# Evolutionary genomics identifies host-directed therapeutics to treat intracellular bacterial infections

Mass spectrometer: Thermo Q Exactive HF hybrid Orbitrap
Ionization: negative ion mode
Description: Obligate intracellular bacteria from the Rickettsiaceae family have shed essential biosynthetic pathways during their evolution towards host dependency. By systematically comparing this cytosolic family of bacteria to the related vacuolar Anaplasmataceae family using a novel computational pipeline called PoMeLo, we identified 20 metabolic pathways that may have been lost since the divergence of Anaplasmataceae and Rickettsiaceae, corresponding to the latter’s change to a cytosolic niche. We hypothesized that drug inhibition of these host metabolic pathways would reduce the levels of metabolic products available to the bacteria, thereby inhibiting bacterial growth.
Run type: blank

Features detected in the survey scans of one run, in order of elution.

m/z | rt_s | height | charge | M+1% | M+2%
209.012 | 81 | 1.0e5 | - | - | -
188.998 | 81 | 8.0e4 | - | - | -
205.087 | 81 | 7.5e4 | - | - | -
211.134 | 81 | 7.2e4 | - | - | -
172.868 | 81 | 6.7e4 | - | - | -
250.995 | 81 | 6.4e4 | - | - | -
205.009 | 81 | 6.3e4 | - | - | -
149.003 | 81 | 5.4e4 | - | - | -
231.996 | 81 | 5.1e4 | - | - | -
99.926 | 81 | 5.1e4 | - | - | -
309.153 | 81 | 6.6e5 | 1 | 18 | -
99.045 | 81 | 4.0e5 | - | - | -
227.092 | 81 | 2.4e5 | - | - | -
259.001 | 81 | 1.7e5 | - | - | -
249.080 | 81 | 1.4e5 | - | - | -
158.847 | 81 | 1.1e5 | - | - | -
319.195 | 81 | 1.0e5 | - | - | -
391.002 | 81 | 7.3e4 | - | - | -
339.163 | 81 | 6.8e4 | - | - | -
268.985 | 81 | 6.0e4 | - | - | -
188.942 | 81 | 5.8e4 | - | - | -
223.000 | 81 | 5.2e4 | - | - | -
295.138 | 82 | 4.9e5 | - | - | -
321.174 | 82 | 3.8e5 | - | - | -
126.953 | 82 | 3.4e5 | - | - | -
226.995 | 82 | 2.8e5 | - | - | -
273.134 | 82 | 2.2e5 | - | - | -
321.884 | 82 | 1.9e5 | - | - | -
276.992 | 82 | 1.6e5 | - | - | -
185.118 | 82 | 1.5e5 | - | - | -
223.020 | 82 | 9.5e4 | - | - | -
175.061 | 82 | 9.5e4 | - | - | -
301.148 | 82 | 8.4e4 | - | - | -
239.015 | 82 | 6.4e4 | - | - | -
205.029 | 82 | 6.4e4 | - | - | -
326.989 | 82 | 5.2e4 | - | - | -
243.087 | 82 | 5.2e4 | - | - | -
180.989 | 82 | 5.0e4 | - | - | -
179.035 | 82 | 4.7e5 | - | - | -
198.007 | 82 | 4.5e5 | - | - | -
